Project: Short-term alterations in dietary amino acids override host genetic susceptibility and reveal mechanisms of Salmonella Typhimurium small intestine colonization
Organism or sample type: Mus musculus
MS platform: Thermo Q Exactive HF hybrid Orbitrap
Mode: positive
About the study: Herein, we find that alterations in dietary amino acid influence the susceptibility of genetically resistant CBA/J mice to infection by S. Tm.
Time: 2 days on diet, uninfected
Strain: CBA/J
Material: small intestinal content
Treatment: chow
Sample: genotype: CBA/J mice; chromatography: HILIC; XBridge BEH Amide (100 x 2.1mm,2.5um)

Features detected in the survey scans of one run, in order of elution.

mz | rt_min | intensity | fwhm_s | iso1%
167.118 | 8.00 | 1.1e6 | 6 | -
288.075 | 8.00 | 6.3e5 | 7 | -
303.166 | 8.00 | 5.4e5 | 5 | -
199.083 | 8.00 | 2.8e6 | 4 | 9
492.743 | 8.00 | 1.7e6 | 8 | 9
200.103 | 8.01 | 1.8e6 | 3 | 9
418.229 | 8.01 | 1.1e6 | 5 | 18
360.187 | 8.01 | 4.9e5 | 6 | -
274.103 | 8.01 | 4.7e5 | 5 | -
303.145 | 8.01 | 5.7e5 | 4 | -
492.242 | 8.01 | 3.4e6 | 8 | 16
591.350 | 8.01 | 2.9e6 | 6 | 37
133.061 | 8.01 | 2.6e6 | 1 | -
230.114 | 8.01 | 1.9e6 | 12 | -
368.229 | 8.01 | 1.3e6 | 7 | 24
532.798 | 8.01 | 6.6e5 | 6 | 59
314.109 | 8.02 | 2.4e6 | 5 | 15
494.811 | 8.02 | 5.2e5 | 2 | -
398.203 | 8.02 | 6.6e5 | 6 | 18
219.098 | 8.03 | 2.4e6 | 5 | -
252.171 | 8.03 | 1.2e6 | 6 | 13
388.219 | 8.03 | 9.1e5 | 5 | 17
189.087 | 8.04 | 1.2e6 | 5 | 8
553.371 | 8.04 | 5.6e5 | 7 | 34
1035.474 | 8.04 | 8.5e5 | 5 | -
184.108 | 8.05 | 9.8e5 | 5 | -
376.171 | 8.05 | 6.9e5 | 5 | -
294.181 | 8.06 | 2.1e6 | 5 | -
564.213 | 8.07 | 1.0e6 | 7 | -
155.137 | 8.07 | 5.5e5 | 5 | -
199.121 | 8.08 | 6.5e5 | 5 | -
87.056 | 8.08 | 6.0e5 | 6 | -
561.811 | 8.08 | 1.2e6 | 4 | 47
908.976 | 8.08 | 9.3e5 | 4 | 88
483.256 | 8.08 | 6.0e5 | 4 | -
417.180 | 8.08 | 5.5e5 | 5 | 20
606.309 | 8.08 | 1.3e6 | 4 | -
536.254 | 8.09 | 6.3e5 | 6 | 70
326.182 | 8.09 | 8.4e5 | 6 | 18
83.061 | 8.10 | 8.1e5 | 1 | -
74.096 | 8.10 | 3.6e6 | 1 | -
177.087 | 8.10 | 2.8e6 | 2 | -
361.171 | 8.10 | 1.4e6 | 9 | 14
359.265 | 8.10 | 8.3e5 | 5 | 21
699.330 | 8.10 | 5.8e5 | 6 | 38
423.235 | 8.11 | 6.4e5 | 7 | 28
177.087 | 8.12 | 3.5e6 | 4 | 7
901.426 | 8.12 | 2.0e6 | 5 | -
347.192 | 8.12 | 7.0e5 | 5 | -
184.027 | 8.13 | 7.7e5 | 5 | -
231.145 | 8.13 | 1.4e6 | 7 | -
373.256 | 8.13 | 5.2e5 | 5 | 19
83.061 | 8.14 | 1.4e6 | 5 | -
721.372 | 8.14 | 1.2e6 | 5 | 29
537.278 | 8.14 | 1.2e6 | 6 | 27
902.429 | 8.14 | 8.9e5 | 5 | -
511.251 | 8.15 | 9.7e5 | 8 | 27
333.165 | 8.15 | 4.6e5 | 5 | -
113.084 | 8.15 | 6.5e5 | 6 | -
481.204 | 8.15 | 4.9e5 | 5 | 23
269.161 | 8.15 | 2.9e6 | 5 | 13
393.286 | 8.16 | 1.1e6 | 6 | -
398.240 | 8.16 | 9.1e5 | 5 | 32
301.114 | 8.17 | 8.1e5 | 5 | 13
566.170 | 8.17 | 4.7e5 | 4 | 23
113.090 | 8.17 | 2.5e6 | 2 | -
304.150 | 8.17 | 7.2e5 | 18 | -
418.193 | 8.18 | 4.6e5 | 7 | 23
226.080 | 8.18 | 9.0e5 | 5 | 10
187.071 | 8.18 | 6.2e5 | 5 | -
124.039 | 8.18 | 5.5e5 | 4 | -
159.076 | 8.18 | 2.3e6 | 2 | -
319.140 | 8.18 | 1.6e6 | 5 | -
343.197 | 8.18 | 9.1e5 | 6 | -
303.155 | 8.19 | 4.8e5 | 5 | -
264.071 | 8.19 | 4.9e5 | 5 | -
337.110 | 8.19 | 4.6e5 | 7 | -
239.139 | 8.20 | 1.0e6 | 7 | 12
320.145 | 8.20 | 6.3e5 | 9 | -
379.128 | 8.20 | 4.9e5 | 5 | -
682.364 | 8.21 | 8.4e5 | 5 | 67
228.050 | 8.21 | 7.3e5 | 6 | 9
536.297 | 8.21 | 5.9e5 | 5 | 37
221.113 | 8.21 | 2.1e6 | 5 | 8
736.861 | 8.22 | 2.1e6 | 6 | 80
758.367 | 8.22 | 1.3e6 | 6 | 33
508.277 | 8.22 | 7.9e5 | 6 | 28
616.293 | 8.22 | 7.7e5 | 7 | -
159.076 | 8.22 | 2.6e6 | 4 | -
535.795 | 8.22 | 1.0e6 | 6 | -
322.143 | 8.23 | 2.9e6 | 7 | 12
437.251 | 8.23 | 1.3e6 | 7 | -
375.192 | 8.23 | 8.5e5 | 5 | 23
351.160 | 8.23 | 6.0e5 | 6 | -
243.145 | 8.23 | 4.8e5 | 5 | -
419.732 | 8.24 | 3.5e6 | 6 | 44
1039.994 | 8.24 | 4.8e5 | 5 | 102
388.219 | 8.25 | 9.5e5 | 5 | 18
205.082 | 8.25 | 4.8e5 | 5 | -
260.197 | 8.25 | 2.9e6 | 5 | 12
254.125 | 8.25 | 5.8e5 | 5 | -
462.219 | 8.26 | 5.9e5 | 8 | 20
272.088 | 8.26 | 5.4e5 | 5 | -
735.252 | 8.26 | 1.1e6 | 4 | 37
1023.001 | 8.26 | 4.9e5 | 5 | 100
373.172 | 8.26 | 4.8e5 | 5 | -
276.119 | 8.27 | 3.3e6 | 11 | 12
505.311 | 8.27 | 1.3e6 | 5 | 18
195.086 | 8.28 | 3.4e6 | 4 | 7
398.203 | 8.28 | 7.6e5 | 6 | 18
708.331 | 8.28 | 7.2e5 | 5 | 30
515.775 | 8.28 | 5.5e5 | 4 | -
357.139 | 8.28 | 2.8e6 | 4 | 14
249.108 | 8.28 | 2.4e6 | 5 | -
709.351 | 8.28 | 1.6e6 | 6 | 33
274.103 | 8.28 | 1.4e6 | 6 | 11
465.208 | 8.28 | 1.4e6 | 5 | 26
81.034 | 8.28 | 1.1e6 | 4 | -
109.028 | 8.28 | 8.1e5 | 5 | -
127.039 | 8.28 | 7.4e5 | 5 | -
345.177 | 8.28 | 7.4e5 | 6 | -
292.150 | 8.28 | 6.8e5 | 4 | -
385.255 | 8.28 | 6.2e5 | 30 | -
678.382 | 8.28 | 5.9e5 | 6 | 36
516.277 | 8.28 | 5.8e5 | 5 | 18
564.213 | 8.28 | 5.0e5 | 6 | 22
543.313 | 8.28 | 4.9e5 | 4 | 51
535.272 | 8.29 | 3.6e6 | 5 | 26
162.076 | 8.29 | 3.5e6 | 5 | 7
294.181 | 8.29 | 1.6e6 | 4 | 14
263.124 | 8.29 | 9.7e5 | 7 | -
505.813 | 8.29 | 7.5e5 | 5 | 31
721.237 | 8.29 | 6.6e5 | 6 | -
765.365 | 8.29 | 5.0e5 | 5 | 82
145.119 | 8.29 | 6.3e5 | 4 | -
228.171 | 8.29 | 5.4e5 | 5 | 13
144.618 | 8.30 | 3.4e6 | 5 | -
545.304 | 8.30 | 2.9e6 | 4 | 25
536.218 | 8.30 | 1.7e6 | 4 | 22
325.113 | 8.30 | 1.4e6 | 6 | -
532.272 | 8.30 | 9.2e5 | 5 | -
322.150 | 8.30 | 8.3e5 | 5 | 15
145.050 | 8.30 | 6.3e5 | 5 | -
897.467 | 8.31 | 2.6e6 | 6 | 47
302.171 | 8.31 | 1.3e6 | 4 | -
514.324 | 8.31 | 8.8e5 | 11 | -
522.203 | 8.31 | 8.8e5 | 4 | 23
85.029 | 8.31 | 7.7e5 | 5 | -
446.297 | 8.31 | 4.8e5 | 4 | 23
219.098 | 8.32 | 6.5e5 | 5 | -
144.066 | 8.32 | 6.5e5 | 6 | -
97.029 | 8.32 | 5.5e5 | 6 | -
407.213 | 8.32 | 9.6e5 | 5 | 18
238.155 | 8.32 | 1.5e6 | 6 | 13
415.182 | 8.32 | 1.5e6 | 5 | 18
365.105 | 8.32 | 1.3e6 | 14 | -
540.314 | 8.32 | 7.9e5 | 5 | 23
301.151 | 8.32 | 6.7e5 | 8 | -
374.203 | 8.32 | 4.9e5 | 5 | 27
515.246 | 8.32 | 4.6e5 | 6 | 27
449.188 | 8.34 | 6.6e5 | 5 | 19
678.276 | 8.34 | 5.9e5 | 4 | 30
887.410 | 8.34 | 1.6e6 | 5 | 43
731.320 | 8.34 | 1.5e6 | 4 | 36
780.388 | 8.34 | 6.7e5 | 5 | 44
219.134 | 8.35 | 1.6e6 | 5 | 10
331.161 | 8.35 | 1.1e6 | 9 | 17
110.071 | 8.36 | 1.2e6 | 7 | -
545.329 | 8.36 | 1.1e6 | 5 | 24
152.127 | 8.37 | 4.6e5 | 1 | -
383.204 | 8.37 | 7.6e5 | 7 | -
289.200 | 8.38 | 4.6e5 | 4 | -
348.140 | 8.38 | 1.2e6 | 5 | -
710.872 | 8.38 | 7.0e5 | 9 | 88
752.853 | 8.39 | 1.6e6 | 5 | 72
445.240 | 8.39 | 1.4e6 | 5 | 22
909.450 | 8.39 | 1.3e6 | 8 | 30
318.129 | 8.39 | 9.3e5 | 11 | -
474.292 | 8.39 | 7.4e5 | 5 | 21
593.837 | 8.39 | 5.4e5 | 5 | 19
178.071 | 8.39 | 8.4e5 | 5 | -
137.610 | 8.40 | 1.6e6 | 4 | -
260.197 | 8.40 | 3.1e6 | 5 | 13
187.144 | 8.40 | 2.8e6 | 2 | -
205.082 | 8.40 | 2.7e6 | 6 | 8
708.877 | 8.40 | 2.2e6 | 5 | 71
454.249 | 8.40 | 7.7e5 | 9 | -
177.087 | 8.41 | 1.2e6 | 8 | -
908.447 | 8.41 | 2.8e6 | 8 | -
249.108 | 8.41 | 2.3e6 | 5 | 10
274.212 | 8.41 | 2.2e6 | 6 | 16
359.156 | 8.41 | 6.9e5 | 6 | -
223.144 | 8.41 | 5.0e5 | 6 | 14
453.245 | 8.42 | 3.7e6 | 11 | -
347.156 | 8.42 | 2.9e6 | 5 | 16
231.098 | 8.42 | 1.4e6 | 7 | -
114.103 | 8.42 | 8.9e5 | 5 | -
485.235 | 8.42 | 6.1e5 | 9 | -
358.172 | 8.42 | 5.4e5 | 4 | 16
375.187 | 8.42 | 5.7e5 | 11 | 21
